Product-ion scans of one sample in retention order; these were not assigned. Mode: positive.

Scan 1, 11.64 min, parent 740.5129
(117.0967 : 35)
(175.1384 : 25)
(373.2422 : 28)
(375.2389 : 27)
(380.2500 : 29)
(389.2538 : 33)
(402.2647 : 39)
(409.2711 : 39)
(431.2842 : 39)
(433.2809 : 32)
(438.2923 : 49)
(447.2966 : 38)
(460.3040 : 40)
(467.3125 : 38)
(489.3248 : 43)
(491.3227 : 23)
(496.3368 : 29)
(505.3375 : 32)
(518.3481 : 34)
(525.3537 : 31)
(547.3662 : 28)
(554.3765 : 24)
(621.4215 : 30)
(665.4487 : 25)
(679.4655 : 33)
(723.4885 : 34)
(737.5022 : 41)
(740.5130 : 1000)

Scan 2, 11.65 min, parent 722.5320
(117.0963 : 491)
(157.1086 : 274)
(157.1271 : 279)
(175.1380 : 437)
(186.1282 : 333)
(233.1790 : 306)
(351.2303 : 339)
(380.2497 : 560)
(389.2547 : 687)
(409.2710 : 988)
(409.7732 : 366)
(438.2922 : 1000)
(438.7921 : 464)
(447.2958 : 825)
(467.3125 : 914)
(467.8152 : 382)
(496.3335 : 853)
(496.8328 : 493)
(505.3379 : 618)
(525.3550 : 669)
(525.8563 : 388)
(554.3762 : 458)
(554.8779 : 310)
(563.3807 : 653)
(583.3981 : 299)
(621.4221 : 661)
(679.4633 : 746)
(680.4665 : 303)

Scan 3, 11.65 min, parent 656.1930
(115.0783 : 25)
(175.1360 : 25)
(233.1773 : 25)
(395.2552 : 48)
(409.2696 : 26)
(410.2634 : 28)
(424.2673 : 30)
(431.2838 : 30)
(438.2941 : 41)
(453.2938 : 30)
(467.3134 : 28)
(468.3059 : 45)
(482.3195 : 40)
(490.3131 : 27)
(496.3311 : 28)
(497.3222 : 29)
(505.3333 : 28)
(511.3384 : 31)
(525.3544 : 36)
(533.3558 : 38)
(547.8663 : 28)
(563.3718 : 32)
(593.3907 : 26)
(605.4136 : 25)
(613.4160 : 25)
(652.6876 : 44)
(652.9410 : 46)
(656.1940 : 1000)

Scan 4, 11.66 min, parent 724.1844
(99.0856 : 288)
(117.0959 : 562)
(157.1262 : 251)
(175.1370 : 497)
(186.1295 : 310)
(351.2287 : 290)
(371.2429 : 295)
(380.2501 : 564)
(389.2535 : 715)
(409.2703 : 753)
(409.7708 : 371)
(438.2920 : 924)
(438.7941 : 427)
(447.2953 : 951)
(467.3129 : 1000)
(467.8135 : 487)
(496.3338 : 813)
(496.8368 : 438)
(505.3377 : 760)
(525.3536 : 704)
(525.8594 : 370)
(554.3758 : 523)
(563.3788 : 682)
(564.3797 : 265)
(583.3951 : 339)
(621.4206 : 684)
(679.4625 : 785)
(680.4645 : 300)

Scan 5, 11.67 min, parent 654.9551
(226.9545 : 459)
(361.2213 : 443)
(388.2421 : 482)
(409.2673 : 554)
(419.2669 : 452)
(432.2771 : 552)
(438.2860 : 412)
(447.2918 : 633)
(453.2973 : 536)
(460.3058 : 475)
(468.3109 : 437)
(477.3052 : 403)
(482.3148 : 466)
(496.3286 : 495)
(525.3515 : 534)
(526.3531 : 414)
(526.8481 : 439)
(533.3489 : 409)
(540.3527 : 541)
(547.3683 : 557)
(569.3792 : 559)
(613.4062 : 409)
(651.4307 : 480)
(652.4368 : 957)
(652.6909 : 1000)
(652.9347 : 464)
(653.1912 : 509)
(653.4315 : 518)

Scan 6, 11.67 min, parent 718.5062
(99.0863 : 297)
(117.0961 : 909)
(157.1258 : 272)
(175.1374 : 717)
(186.1277 : 355)
(233.1784 : 442)
(313.2034 : 277)
(331.2137 : 261)
(351.2285 : 279)
(380.2500 : 597)
(389.2539 : 808)
(409.2704 : 823)
(438.2917 : 975)
(447.2946 : 1000)
(467.3129 : 820)
(467.8143 : 407)
(496.3346 : 873)
(496.8338 : 330)
(505.3386 : 874)
(525.3528 : 660)
(554.3763 : 406)
(563.3792 : 636)
(583.3994 : 264)
(621.4216 : 698)
(622.4238 : 280)
(679.4639 : 854)
(714.9831 : 448)
(715.2336 : 365)

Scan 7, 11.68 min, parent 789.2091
(99.0857 : 29)
(117.0964 : 40)
(157.1275 : 27)
(175.1366 : 23)
(388.2473 : 28)
(389.2573 : 27)
(409.2695 : 31)
(417.2680 : 28)
(438.2914 : 32)
(446.2886 : 35)
(447.2958 : 33)
(467.3100 : 39)
(475.3079 : 46)
(475.8125 : 24)
(496.3361 : 35)
(504.3280 : 32)
(505.3371 : 32)
(533.3539 : 37)
(563.3751 : 25)
(621.4195 : 29)
(679.4611 : 25)
(725.5028 : 39)
(725.8411 : 31)
(737.4980 : 23)
(740.1805 : 31)
(740.5113 : 62)
(740.8472 : 42)
(789.2112 : 1000)

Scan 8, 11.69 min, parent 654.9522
(117.0934 : 458)
(226.9564 : 474)
(389.2488 : 560)
(409.2679 : 573)
(424.2747 : 790)
(435.2592 : 508)
(438.2873 : 551)
(446.2848 : 569)
(447.2831 : 548)
(467.3076 : 1000)
(468.3033 : 458)
(475.3067 : 625)
(482.3190 : 675)
(496.3263 : 892)
(504.3293 : 479)
(505.3264 : 601)
(511.3364 : 537)
(525.3554 : 458)
(525.8558 : 598)
(526.3519 : 460)
(540.3570 : 740)
(563.3672 : 528)
(577.3786 : 469)
(583.3893 : 463)
(612.9175 : 519)
(621.4056 : 627)
(652.4390 : 919)
(653.1902 : 476)

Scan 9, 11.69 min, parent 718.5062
(117.0955 : 777)
(157.1255 : 262)
(175.1364 : 677)
(186.1272 : 349)
(233.1777 : 405)
(313.1996 : 281)
(351.2281 : 323)
(371.2420 : 303)
(380.2482 : 500)
(389.2523 : 667)
(409.2693 : 572)
(409.7723 : 247)
(438.2902 : 877)
(438.7896 : 297)
(447.2937 : 1000)
(467.3127 : 843)
(467.8134 : 300)
(496.3300 : 719)
(496.8322 : 292)
(505.3352 : 750)
(525.3512 : 630)
(554.3733 : 346)
(563.3772 : 629)
(583.3915 : 301)
(621.4193 : 649)
(679.4595 : 724)
(714.9818 : 467)
(715.2254 : 296)

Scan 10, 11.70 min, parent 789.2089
(117.0961 : 47)
(175.1377 : 33)
(233.1786 : 26)
(380.2499 : 38)
(388.2455 : 27)
(389.2525 : 24)
(409.2687 : 34)
(417.2620 : 32)
(438.2918 : 39)
(446.2904 : 27)
(446.7883 : 26)
(447.2919 : 33)
(467.3107 : 28)
(475.3086 : 43)
(496.3336 : 31)
(504.3299 : 33)
(505.3353 : 30)
(533.3492 : 30)
(562.3702 : 33)
(563.3743 : 25)
(620.4116 : 24)
(679.4576 : 30)
(725.8360 : 28)
(737.4974 : 30)
(740.1784 : 43)
(740.5065 : 49)
(753.4962 : 25)
(789.2064 : 1000)

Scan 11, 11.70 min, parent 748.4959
(725.5004 : 951)
(725.8336 : 1000)
(726.1678 : 631)
(726.5016 : 323)
(726.8349 : 155)
(727.1790 : 42)
(744.8408 : 47)
(745.1751 : 67)
(745.5061 : 41)
(745.8425 : 36)

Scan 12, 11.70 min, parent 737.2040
(117.0955 : 771)
(175.1377 : 579)
(186.1287 : 505)
(373.2401 : 491)
(380.2473 : 584)
(389.2532 : 707)
(402.2609 : 675)
(409.2688 : 781)
(431.2813 : 900)
(433.2792 : 775)
(438.2908 : 944)
(447.2948 : 813)
(460.3004 : 646)
(467.3114 : 940)
(489.3228 : 1000)
(489.8258 : 502)
(491.3205 : 500)
(496.3294 : 807)
(505.3330 : 589)
(518.3433 : 750)
(525.3523 : 480)
(547.3629 : 514)
(549.3604 : 511)
(563.3760 : 637)
(621.4180 : 591)
(665.4436 : 557)
(679.4591 : 591)
(723.4827 : 694)

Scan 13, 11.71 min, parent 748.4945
(725.4984 : 1000)
(725.8318 : 999)
(726.1669 : 691)
(726.5009 : 373)
(726.8344 : 172)
(727.1693 : 50)
(744.8387 : 70)
(745.1790 : 82)
(745.5115 : 63)

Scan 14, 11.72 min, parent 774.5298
(117.0946 : 41)
(175.1370 : 34)
(380.2480 : 43)
(409.2686 : 32)
(424.2725 : 38)
(438.2892 : 43)
(447.2944 : 39)
(453.2961 : 48)
(453.7958 : 32)
(467.3079 : 35)
(482.3156 : 46)
(482.8190 : 30)
(496.3298 : 32)
(496.8350 : 33)
(511.3366 : 49)
(525.3462 : 29)
(540.3549 : 38)
(563.3774 : 31)
(569.3792 : 30)
(679.4590 : 36)
(709.4740 : 32)
(725.4980 : 115)
(725.8305 : 146)
(726.1633 : 83)
(726.4999 : 40)
(737.5012 : 32)
(767.5073 : 34)
(774.5313 : 1000)

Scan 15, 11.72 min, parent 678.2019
(117.0963 : 83)
(144.0787 : 57)
(175.1361 : 60)
(380.2481 : 56)
(409.2655 : 72)
(438.2877 : 76)
(438.7891 : 55)
(451.2761 : 59)
(467.3076 : 93)
(490.3092 : 54)
(496.3306 : 64)
(496.8351 : 73)
(525.3459 : 64)
(554.3718 : 121)
(607.3860 : 56)
(611.3613 : 54)
(612.4094 : 56)
(621.4140 : 98)
(659.2036 : 60)
(669.4048 : 63)
(675.4530 : 57)
(675.9576 : 83)
(676.4542 : 59)
(678.2049 : 1000)

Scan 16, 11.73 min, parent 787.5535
(99.0840 : 593)
(117.0954 : 963)
(157.1264 : 563)
(175.1366 : 695)
(233.1784 : 469)
(380.2458 : 479)
(388.2464 : 554)
(389.2515 : 500)
(417.2640 : 945)
(438.2892 : 782)
(446.2877 : 1000)
(447.2943 : 711)
(467.3091 : 661)
(475.3038 : 824)
(496.3254 : 666)
(504.3322 : 755)
(505.3388 : 933)
(533.3506 : 620)
(579.3713 : 474)
(591.3994 : 483)
(621.4158 : 659)
(679.4595 : 529)
(725.4994 : 551)
(737.5012 : 646)
(740.1743 : 654)
(740.5085 : 661)
(753.4969 : 532)
(784.1950 : 494)

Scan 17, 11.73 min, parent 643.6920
(157.1267 : 163)
(175.1354 : 172)
(381.2438 : 142)
(395.2505 : 190)
(409.2679 : 155)
(431.2812 : 153)
(438.2949 : 176)
(438.7925 : 143)
(439.2750 : 143)
(446.2847 : 145)
(447.2890 : 154)
(467.3163 : 163)
(496.3351 : 137)
(497.3260 : 236)
(504.3323 : 135)
(504.8269 : 143)
(518.3346 : 153)
(525.3565 : 213)
(526.3422 : 166)
(540.8654 : 138)
(555.3676 : 166)
(595.3676 : 167)
(640.4110 : 1000)
(640.9086 : 781)
(641.4210 : 677)
(641.6786 : 451)
(641.9246 : 294)
(642.1746 : 138)

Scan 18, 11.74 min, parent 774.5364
(117.0967 : 42)
(157.1267 : 27)
(175.1374 : 26)
(361.2231 : 31)
(380.2486 : 25)
(389.2574 : 29)
(409.2728 : 31)
(419.2646 : 39)
(424.2787 : 37)
(438.2897 : 52)
(447.2953 : 38)
(453.2954 : 45)
(467.3119 : 38)
(467.8134 : 25)
(477.3094 : 26)
(482.3169 : 40)
(511.3383 : 40)
(540.3590 : 31)
(540.8635 : 24)
(679.4641 : 31)
(709.4654 : 27)
(725.5019 : 91)
(725.8329 : 97)
(726.1687 : 71)
(726.5076 : 38)
(737.4994 : 34)
(767.5120 : 31)
(774.5342 : 1000)

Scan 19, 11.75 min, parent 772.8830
(117.0965 : 483)
(186.1291 : 232)
(226.9569 : 287)
(366.2368 : 290)
(380.2501 : 259)
(409.2681 : 221)
(419.2672 : 306)
(424.2765 : 260)
(438.2889 : 356)
(447.2962 : 259)
(453.2957 : 311)
(467.3152 : 320)
(482.3150 : 265)
(496.3360 : 385)
(511.3366 : 369)
(535.3495 : 221)
(540.3596 : 290)
(540.8597 : 222)
(569.3817 : 273)
(679.4625 : 304)
(725.5024 : 834)
(725.8364 : 1000)
(726.1700 : 549)
(726.5066 : 232)
(737.5056 : 265)
(767.5166 : 237)
(769.5267 : 299)
(769.8615 : 314)

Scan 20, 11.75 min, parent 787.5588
(115.0800 : 478)
(117.0964 : 1000)
(175.1360 : 469)
(233.1769 : 580)
(380.2521 : 483)
(388.2451 : 495)
(389.2564 : 460)
(409.2699 : 677)
(417.2701 : 667)
(438.2901 : 433)
(446.2903 : 646)
(447.2939 : 684)
(467.3114 : 414)
(475.3065 : 602)
(496.3355 : 670)
(504.3275 : 669)
(505.3359 : 522)
(525.3499 : 516)
(533.3489 : 589)
(563.3764 : 570)
(621.4224 : 401)
(637.4158 : 409)
(679.4601 : 619)
(737.5078 : 428)
(740.5046 : 531)
(753.5028 : 532)
(784.5242 : 401)
(785.5183 : 490)

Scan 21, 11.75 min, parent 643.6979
(117.0947 : 198)
(157.1255 : 242)
(351.2297 : 206)
(402.2560 : 199)
(402.7689 : 228)
(409.2657 : 195)
(431.2801 : 193)
(438.2946 : 301)
(453.3025 : 218)
(460.3056 : 259)
(467.3110 : 235)
(496.3330 : 224)
(497.3243 : 247)
(518.3429 : 195)
(519.3331 : 231)
(540.3593 : 217)
(554.3677 : 229)
(555.3701 : 261)
(563.3813 : 210)
(576.3809 : 202)
(598.3930 : 254)
(607.4100 : 202)
(640.4156 : 1000)
(640.9154 : 827)
(641.4144 : 628)
(641.6890 : 269)
(641.9312 : 257)
(642.1809 : 200)

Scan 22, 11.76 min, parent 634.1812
(87.0494 : 45)
(90.9812 : 35)
(117.0956 : 38)
(158.9690 : 211)
(226.9570 : 281)
(294.9450 : 40)
(380.2483 : 40)
(389.2513 : 28)
(395.2614 : 36)
(409.2640 : 41)
(424.2740 : 31)
(438.2937 : 36)
(467.3091 : 56)
(468.3079 : 36)
(475.3101 : 45)
(475.8120 : 29)
(488.3274 : 27)
(511.3363 : 31)
(525.8549 : 35)
(554.3788 : 27)
(562.3587 : 29)
(563.3786 : 28)
(630.6760 : 68)
(630.9281 : 76)
(631.1741 : 42)
(631.4046 : 106)
(632.4208 : 54)
(634.1782 : 1000)

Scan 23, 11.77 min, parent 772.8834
(117.0962 : 557)
(186.1305 : 261)
(226.9567 : 313)
(366.2352 : 286)
(380.2527 : 265)
(389.2526 : 291)
(395.2563 : 355)
(409.2712 : 329)
(419.2673 : 347)
(424.2753 : 354)
(438.2937 : 335)
(447.2988 : 456)
(453.3002 : 562)
(467.3151 : 367)
(477.3067 : 278)
(482.3186 : 455)
(496.3354 : 305)
(505.3414 : 286)
(511.3395 : 352)
(540.3651 : 306)
(569.3773 : 308)
(621.4218 : 388)
(679.4634 : 342)
(725.4998 : 994)
(725.8371 : 1000)
(726.1738 : 708)
(726.5078 : 368)
(767.5192 : 406)

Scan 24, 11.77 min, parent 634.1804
(81.0372 : 26)
(87.0491 : 37)
(90.9834 : 44)
(117.0966 : 54)
(157.1269 : 25)
(158.9689 : 141)
(226.9552 : 298)
(375.2488 : 25)
(402.2618 : 31)
(409.7711 : 26)
(431.2836 : 34)
(453.2980 : 27)
(461.2923 : 28)
(482.3168 : 37)
(489.3119 : 30)
(490.3102 : 27)
(496.3315 : 32)
(518.3437 : 34)
(525.3558 : 49)
(554.3749 : 28)
(585.3965 : 28)
(593.3957 : 24)
(598.4067 : 28)
(630.6732 : 44)
(630.9312 : 26)
(631.4047 : 139)
(632.4114 : 69)
(634.1820 : 1000)

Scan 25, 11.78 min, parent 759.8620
(117.0954 : 66)
(175.1371 : 42)
(226.9561 : 39)
(380.2476 : 40)
(389.2552 : 37)
(402.2633 : 56)
(409.2709 : 48)
(431.2850 : 68)
(433.2806 : 40)
(438.2918 : 42)
(438.7962 : 36)
(447.2996 : 57)
(460.3116 : 61)
(460.8051 : 35)
(467.3104 : 55)
(467.8131 : 38)
(489.3271 : 51)
(496.3315 : 39)
(518.3453 : 36)
(525.3524 : 38)
(547.3707 : 39)
(679.4643 : 44)
(740.1799 : 201)
(740.5167 : 200)
(740.8464 : 146)
(741.1776 : 55)
(756.4990 : 61)
(759.8608 : 1000)

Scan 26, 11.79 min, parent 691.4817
(115.0796 : 158)
(117.0961 : 291)
(133.0908 : 158)
(158.9680 : 157)
(226.9568 : 239)
(233.1786 : 184)
(410.2673 : 177)
(438.2921 : 225)
(438.7996 : 168)
(439.2836 : 155)
(447.2972 : 198)
(467.3172 : 267)
(468.3035 : 159)
(475.3092 : 184)
(496.3341 : 415)
(525.3527 : 211)
(548.3605 : 167)
(554.3705 : 197)
(562.3749 : 172)
(612.4196 : 207)
(670.9612 : 218)
(678.4600 : 250)
(679.4603 : 194)
(688.9603 : 568)
(689.2155 : 1000)
(689.4622 : 983)
(689.7153 : 270)
(689.9606 : 233)

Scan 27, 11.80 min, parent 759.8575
(117.0958 : 69)
(175.1362 : 32)
(233.1792 : 31)
(389.2534 : 45)
(402.2632 : 42)
(409.2693 : 33)
(431.2829 : 55)
(438.2939 : 66)
(438.7948 : 31)
(447.2974 : 34)
(460.3044 : 65)
(460.8076 : 31)
(467.3127 : 47)
(489.3265 : 50)
(489.8275 : 31)
(496.3328 : 48)
(518.3450 : 50)
(547.3684 : 31)
(554.3685 : 33)
(563.3831 : 36)
(621.4258 : 43)
(679.4619 : 35)
(737.5002 : 35)
(740.1774 : 95)
(740.5126 : 108)
(740.8479 : 66)
(756.4994 : 31)
(759.8585 : 1000)

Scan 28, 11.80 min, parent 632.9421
(90.9813 : 180)
(151.0905 : 134)
(157.1283 : 142)
(158.9688 : 681)
(175.1389 : 168)
(226.9555 : 1000)
(389.2562 : 154)
(395.2568 : 164)
(410.2588 : 135)
(417.2632 : 122)
(446.2849 : 122)
(447.2950 : 145)
(468.3013 : 158)
(511.3416 : 199)
(518.3439 : 142)
(525.3532 : 133)
(525.8548 : 146)
(540.3620 : 135)
(546.8628 : 146)
(548.3542 : 154)
(579.3777 : 135)
(583.3979 : 143)
(605.9058 : 213)
(630.4177 : 185)
(630.6785 : 284)
(630.9264 : 226)
(631.1689 : 146)
(631.4071 : 743)

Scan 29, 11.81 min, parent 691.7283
(117.0959 : 251)
(175.1373 : 212)
(216.9297 : 189)
(226.9552 : 241)
(409.2660 : 231)
(417.2666 : 197)
(438.2920 : 274)
(439.2760 : 332)
(447.2883 : 252)
(467.3189 : 226)
(496.3343 : 209)
(497.3226 : 196)
(505.3428 : 207)
(511.3392 : 180)
(526.3466 : 198)
(540.3550 : 179)
(547.3689 : 198)
(548.3619 : 200)
(554.3751 : 289)
(555.3633 : 196)
(583.3981 : 185)
(584.3804 : 209)
(679.4630 : 249)
(688.9554 : 291)
(689.2133 : 719)
(689.4603 : 1000)
(689.7101 : 309)
(691.7316 : 226)

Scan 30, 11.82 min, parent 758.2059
(117.0964 : 855)
(157.1268 : 462)
(175.1372 : 615)
(186.1268 : 406)
(389.2518 : 447)
(402.2603 : 486)
(409.2702 : 643)
(431.2829 : 605)
(433.2802 : 539)
(438.2902 : 584)
(447.2921 : 556)
(460.3052 : 673)
(467.3104 : 697)
(489.3222 : 675)
(491.3178 : 443)
(496.3331 : 453)
(518.3447 : 535)
(547.3645 : 541)
(563.3770 : 428)
(621.4178 : 418)
(679.4584 : 545)
(737.5001 : 523)
(740.1763 : 556)
(740.5098 : 546)
(754.8508 : 678)
(755.1846 : 1000)
(755.5151 : 626)
(756.4916 : 556)

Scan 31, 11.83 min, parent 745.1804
(117.0943 : 60)
(380.2503 : 49)
(389.2578 : 51)
(409.2689 : 63)
(438.2855 : 88)
(438.7883 : 49)
(447.2924 : 62)
(467.3110 : 100)
(467.8128 : 56)
(496.3310 : 62)
(496.8318 : 45)
(505.3341 : 39)
(525.3510 : 58)
(554.3738 : 40)
(563.3786 : 53)
(583.3867 : 41)
(621.4180 : 51)
(679.4594 : 59)
(725.4988 : 720)
(725.8322 : 694)
(726.1668 : 440)
(726.5002 : 175)
(726.8359 : 78)
(737.4984 : 73)
(741.1841 : 40)
(741.5101 : 97)
(741.8471 : 42)
(745.1796 : 1000)

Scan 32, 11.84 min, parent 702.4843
(117.0955 : 277)
(157.1263 : 160)
(175.1384 : 221)
(226.9543 : 1000)
(351.2283 : 175)
(409.2701 : 154)
(417.2591 : 147)
(424.2748 : 171)
(431.2793 : 178)
(438.2883 : 251)
(467.3151 : 164)
(482.3184 : 209)
(489.3199 : 173)
(496.3304 : 366)
(496.8315 : 169)
(505.3408 : 171)
(547.3677 : 167)
(577.3771 : 198)
(613.4083 : 161)
(621.4163 : 155)
(679.4582 : 174)
(681.9537 : 400)
(682.2048 : 318)
(682.4602 : 220)
(698.9552 : 438)
(699.4568 : 520)
(699.9494 : 338)
(702.4792 : 334)

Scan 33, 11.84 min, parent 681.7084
(117.0960 : 62)
(395.2498 : 53)
(417.2739 : 56)
(419.2625 : 44)
(431.2752 : 41)
(432.2675 : 48)
(461.2914 : 40)
(463.2969 : 40)
(475.3069 : 48)
(477.3021 : 44)
(497.3315 : 41)
(525.3475 : 41)
(533.3483 : 56)
(555.3599 : 51)
(562.3716 : 41)
(591.3859 : 41)
(645.4310 : 40)
(666.9527 : 53)
(667.1967 : 84)
(667.4396 : 52)
(677.9583 : 64)
(678.2036 : 247)
(678.4545 : 268)
(678.7023 : 180)
(678.9547 : 69)
(679.2074 : 44)
(679.4210 : 63)
(681.7081 : 1000)

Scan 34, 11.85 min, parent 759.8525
(117.0960 : 39)
(375.2367 : 31)
(380.2472 : 25)
(389.2510 : 30)
(402.2608 : 28)
(409.2675 : 41)
(431.2821 : 39)
(433.2769 : 35)
(438.2903 : 49)
(447.2947 : 36)
(460.3025 : 50)
(460.8031 : 30)
(467.3083 : 55)
(489.3231 : 40)
(489.8239 : 37)
(491.3180 : 26)
(496.3304 : 35)
(505.3351 : 29)
(518.3437 : 30)
(518.8445 : 28)
(525.3481 : 29)
(547.3618 : 26)
(554.3707 : 30)
(679.4572 : 33)
(723.4899 : 27)
(737.5016 : 31)
(740.5065 : 27)
(759.8546 : 1000)

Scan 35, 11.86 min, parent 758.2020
(117.0951 : 763)
(175.1359 : 583)
(389.2533 : 450)
(402.2586 : 547)
(409.2676 : 666)
(431.2796 : 607)
(433.2771 : 581)
(438.2894 : 770)
(447.2950 : 687)
(460.3033 : 805)
(460.8029 : 429)
(467.3117 : 783)
(467.8111 : 455)
(489.3254 : 1000)
(496.3293 : 735)
(518.3430 : 588)
(525.3489 : 460)
(547.3598 : 504)
(563.3772 : 489)
(607.4019 : 493)
(621.4194 : 557)
(665.4398 : 437)
(679.4603 : 615)
(723.4873 : 571)
(737.5015 : 724)
(755.1874 : 599)
(755.5147 : 435)
(756.4885 : 432)

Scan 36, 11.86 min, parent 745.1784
(117.0953 : 48)
(175.1367 : 38)
(380.2461 : 45)
(389.2499 : 40)
(409.2689 : 67)
(438.2880 : 82)
(438.7911 : 30)
(447.2924 : 69)
(467.3080 : 76)
(467.8098 : 46)
(496.3316 : 70)
(496.8319 : 43)
(505.3344 : 52)
(525.3515 : 65)
(525.8499 : 31)
(554.3727 : 38)
(554.8768 : 30)
(563.3758 : 31)
(583.3937 : 32)
(621.4151 : 55)
(679.4567 : 50)
(725.4969 : 293)
(725.8320 : 334)
(726.1667 : 174)
(726.5004 : 79)
(737.5001 : 49)
(741.5092 : 39)
(745.1790 : 1000)

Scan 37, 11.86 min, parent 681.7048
(117.0965 : 46)
(133.0896 : 34)
(175.1371 : 45)
(388.2405 : 59)
(410.2530 : 39)
(417.2696 : 67)
(424.2714 : 45)
(424.7815 : 37)
(432.2672 : 39)
(453.3006 : 36)
(461.2877 : 54)
(468.3018 : 60)
(475.3011 : 34)
(497.3224 : 45)
(511.3360 : 36)
(519.3278 : 45)
(547.3611 : 34)
(555.3604 : 57)
(555.8721 : 36)
(562.3647 : 53)
(591.3838 : 38)
(606.3958 : 39)
(678.2012 : 198)
(678.4446 : 132)
(678.7034 : 73)
(678.9536 : 36)
(679.4575 : 71)
(681.7054 : 1000)

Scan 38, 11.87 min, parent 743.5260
(117.0951 : 105)
(157.1268 : 88)
(175.1366 : 98)
(389.2512 : 130)
(409.2673 : 165)
(438.2870 : 159)
(447.2926 : 157)
(467.3077 : 144)
(467.8088 : 91)
(496.3309 : 160)
(505.3314 : 122)
(525.3511 : 141)
(525.8555 : 103)
(554.3718 : 106)
(563.3759 : 103)
(583.3931 : 104)
(621.4124 : 126)
(679.4604 : 115)
(725.4970 : 456)
(725.8333 : 469)
(726.1681 : 216)
(737.4998 : 149)
(740.1716 : 709)
(740.2429 : 154)
(740.5049 : 1000)
(740.8409 : 702)
(741.1758 : 367)
(741.5054 : 143)

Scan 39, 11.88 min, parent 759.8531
(117.0949 : 46)
(175.1358 : 25)
(380.2495 : 22)
(402.2605 : 33)
(409.2675 : 33)
(431.2805 : 47)
(433.2790 : 25)
(438.2893 : 36)
(447.2929 : 35)
(460.3022 : 41)
(467.3118 : 36)
(467.8140 : 31)
(489.3238 : 40)
(489.8241 : 27)
(491.3171 : 22)
(496.3334 : 30)
(518.3438 : 41)
(518.8467 : 27)
(525.3511 : 28)
(525.8534 : 22)
(547.3647 : 33)
(554.3729 : 22)
(563.3765 : 22)
(583.3945 : 21)
(621.4136 : 22)
(723.4894 : 27)
(737.5038 : 31)
(759.8547 : 1000)

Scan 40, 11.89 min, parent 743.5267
(117.0957 : 178)
(175.1368 : 143)
(186.1268 : 136)
(380.2467 : 198)
(389.2517 : 240)
(409.2696 : 319)
(438.2896 : 272)
(438.7890 : 142)
(447.2940 : 285)
(467.3109 : 269)
(467.8123 : 135)
(496.3307 : 220)
(505.3329 : 193)
(525.3488 : 182)
(525.8525 : 138)
(554.3736 : 179)
(563.3777 : 174)
(621.4166 : 209)
(679.4578 : 228)
(725.4988 : 502)
(725.8318 : 388)
(726.1691 : 226)
(737.5012 : 217)
(740.1743 : 613)
(740.2414 : 155)
(740.5058 : 1000)
(740.8430 : 569)
(741.1752 : 320)

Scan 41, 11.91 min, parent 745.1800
(117.0955 : 41)
(175.1361 : 35)
(186.1273 : 32)
(380.2479 : 46)
(389.2526 : 39)
(409.2703 : 64)
(409.7716 : 27)
(438.2898 : 84)
(438.7908 : 33)
(447.2944 : 61)
(467.3117 : 81)
(467.8127 : 32)
(496.3313 : 75)
(496.8325 : 51)
(505.3341 : 46)
(525.3534 : 54)
(525.8533 : 38)
(554.3725 : 42)
(563.3776 : 41)
(583.3907 : 27)
(621.4177 : 34)
(679.4629 : 57)
(725.4990 : 73)
(725.8314 : 71)
(726.1678 : 50)
(726.5018 : 29)
(737.5033 : 57)
(745.1816 : 1000)

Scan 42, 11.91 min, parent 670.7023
(117.0937 : 33)
(133.0903 : 36)
(158.9674 : 31)
(226.9536 : 31)
(374.2301 : 32)
(388.2484 : 36)
(417.2664 : 41)
(424.2787 : 48)
(431.2834 : 45)
(439.2845 : 31)
(475.3070 : 45)
(504.3212 : 44)
(511.3398 : 42)
(533.3525 : 38)
(540.3544 : 49)
(555.3655 : 38)
(562.3661 : 35)
(562.8742 : 30)
(569.8829 : 30)
(577.3831 : 37)
(584.3768 : 53)
(591.8903 : 30)
(656.1896 : 42)
(667.1995 : 197)
(667.4459 : 194)
(667.6998 : 71)
(667.9514 : 50)
(670.7012 : 1000)

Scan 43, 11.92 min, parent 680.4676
(117.0954 : 357)
(157.1251 : 176)
(388.2411 : 174)
(389.2512 : 176)
(395.2515 : 246)
(402.2605 : 183)
(410.2573 : 194)
(417.2687 : 174)
(439.2800 : 241)
(446.2908 : 244)
(447.2804 : 218)
(460.3007 : 195)
(467.3055 : 196)
(468.8022 : 210)
(482.3208 : 280)
(489.3181 : 175)
(519.3288 : 177)
(533.3469 : 211)
(562.3751 : 226)
(613.4081 : 189)
(659.9475 : 208)
(676.9698 : 174)
(677.4133 : 1000)
(677.9512 : 403)
(678.2037 : 573)
(678.4509 : 630)
(678.9594 : 282)
(680.4714 : 263)

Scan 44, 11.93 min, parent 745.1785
(117.0950 : 39)
(175.1363 : 31)
(186.1278 : 38)
(313.2028 : 29)
(380.2479 : 48)
(389.2523 : 43)
(409.2678 : 83)
(409.7697 : 26)
(438.2890 : 74)
(438.7890 : 40)
(447.2916 : 58)
(467.3096 : 82)
(467.8102 : 53)
(496.3315 : 80)
(496.8317 : 42)
(505.3327 : 44)
(525.3508 : 64)
(525.8500 : 26)
(554.3713 : 43)
(554.8739 : 27)
(563.3751 : 41)
(583.3917 : 31)
(621.4168 : 41)
(679.4593 : 56)
(725.4932 : 39)
(725.8316 : 46)
(737.4980 : 64)
(745.1779 : 1000)

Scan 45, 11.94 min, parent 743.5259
(117.0952 : 559)
(175.1362 : 427)
(380.2466 : 510)
(389.2522 : 517)
(409.2660 : 905)
(409.7703 : 329)
(438.2880 : 1000)
(438.7914 : 600)
(447.2928 : 789)
(467.3097 : 883)
(467.8104 : 528)
(496.3289 : 634)
(496.8322 : 406)
(505.3340 : 535)
(525.3494 : 745)
(525.8494 : 388)
(554.3718 : 467)
(554.8712 : 332)
(563.3760 : 471)
(621.4180 : 575)
(679.4585 : 681)
(725.5002 : 428)
(725.8294 : 486)
(737.4999 : 788)
(740.1756 : 441)
(740.2413 : 378)
(740.4990 : 935)
(740.8401 : 408)

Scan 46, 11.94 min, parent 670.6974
(117.0965 : 28)
(175.1366 : 26)
(403.2499 : 27)
(417.2596 : 34)
(438.2942 : 28)
(446.2870 : 24)
(447.2859 : 25)
(453.2968 : 39)
(461.2864 : 29)
(482.3077 : 35)
(490.3147 : 32)
(504.3256 : 33)
(511.3390 : 28)
(518.3338 : 28)
(526.3398 : 41)
(554.3730 : 28)
(562.3687 : 43)
(569.3819 : 28)
(591.3859 : 30)
(593.3846 : 31)
(598.3934 : 27)
(598.8896 : 24)
(606.3932 : 34)
(649.4265 : 24)
(667.1914 : 61)
(667.4483 : 99)
(667.6965 : 47)
(670.6980 : 1000)

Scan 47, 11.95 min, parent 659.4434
(115.0810 : 43)
(226.9550 : 52)
(410.2627 : 46)
(424.2746 : 47)
(446.2892 : 53)
(453.2913 : 55)
(467.3148 : 57)
(477.3014 : 42)
(504.3263 : 50)
(505.3332 : 41)
(511.3360 : 66)
(526.3401 : 49)
(533.3459 : 68)
(540.3593 : 39)
(554.3679 : 69)
(569.3721 : 41)
(583.3957 : 76)
(627.4249 : 43)
(644.9276 : 47)
(645.1844 : 73)
(645.4321 : 67)
(645.6855 : 41)
(655.9390 : 271)
(656.1893 : 468)
(656.4365 : 454)
(656.6893 : 202)
(656.9371 : 85)
(659.4426 : 1000)

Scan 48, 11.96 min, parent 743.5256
(117.0954 : 562)
(175.1360 : 428)
(186.1271 : 402)
(351.2274 : 333)
(380.2454 : 524)
(389.2519 : 532)
(409.2671 : 789)
(409.7683 : 417)
(438.2884 : 876)
(438.7900 : 391)
(447.2937 : 707)
(467.3090 : 1000)
(467.8093 : 393)
(496.3292 : 879)
(496.8331 : 400)
(505.3319 : 601)
(525.3501 : 739)
(525.8533 : 406)
(554.3705 : 595)
(563.3745 : 604)
(583.3925 : 390)
(612.4125 : 315)
(621.4177 : 587)
(679.4557 : 749)
(737.5016 : 816)
(738.5009 : 380)
(740.2455 : 355)
(740.5046 : 582)

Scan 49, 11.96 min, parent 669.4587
(158.9673 : 157)
(175.1366 : 114)
(226.9549 : 411)
(438.2983 : 136)
(446.2867 : 152)
(447.2892 : 157)
(453.2858 : 133)
(467.3067 : 114)
(475.3070 : 164)
(490.3116 : 135)
(504.3325 : 151)
(512.3382 : 118)
(519.3295 : 116)
(526.3399 : 185)
(533.3474 : 133)
(540.3585 : 114)
(555.3672 : 132)
(563.3785 : 116)
(620.4136 : 115)
(621.4094 : 118)
(665.9544 : 711)
(666.2056 : 913)
(666.4553 : 1000)
(666.7014 : 642)
(666.9467 : 471)
(667.2009 : 524)
(667.4399 : 386)
(667.6949 : 303)

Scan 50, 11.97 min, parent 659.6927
(117.0935 : 33)
(226.9534 : 41)
(389.2552 : 31)
(409.2662 : 56)
(417.2617 : 34)
(424.2736 : 38)
(438.2886 : 34)
(453.2911 : 47)
(460.3024 : 38)
(467.3097 : 34)
(468.2978 : 43)
(475.3070 : 30)
(482.3172 : 65)
(496.3276 : 51)
(511.3307 : 57)
(525.3465 : 35)
(533.3463 : 39)
(540.3500 : 37)
(554.3687 : 31)
(583.3958 : 39)
(644.9266 : 46)
(645.4230 : 30)
(651.4292 : 48)
(656.1869 : 217)
(656.4373 : 229)
(656.6848 : 122)
(656.9320 : 62)
(659.6921 : 1000)

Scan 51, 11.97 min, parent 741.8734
(117.0955 : 408)
(175.1364 : 344)
(186.1270 : 366)
(351.2262 : 326)
(380.2456 : 573)
(389.2525 : 662)
(409.2678 : 820)
(409.7707 : 371)
(438.2889 : 980)
(438.7913 : 457)
(447.2922 : 721)
(467.3085 : 1000)
(467.8105 : 548)
(496.3301 : 890)
(496.8316 : 537)
(505.3342 : 582)
(525.3494 : 702)
(525.8520 : 353)
(554.3704 : 639)
(554.8714 : 316)
(563.3760 : 516)
(583.3926 : 392)
(621.4163 : 539)
(679.4568 : 693)
(737.4998 : 750)
(738.5034 : 379)
(739.9921 : 321)
(740.2434 : 374)

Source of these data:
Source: Mus musculus
Acquired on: impact
Time: day 35 post-infection
Extract: 50% methanol
Material: feces
Method: LC-MS C18 positive ESI, maXis Impact
Infection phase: post
Latitude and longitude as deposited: 32.84 N, 117.26 W
Health: healthy
Treatment: uninfected control
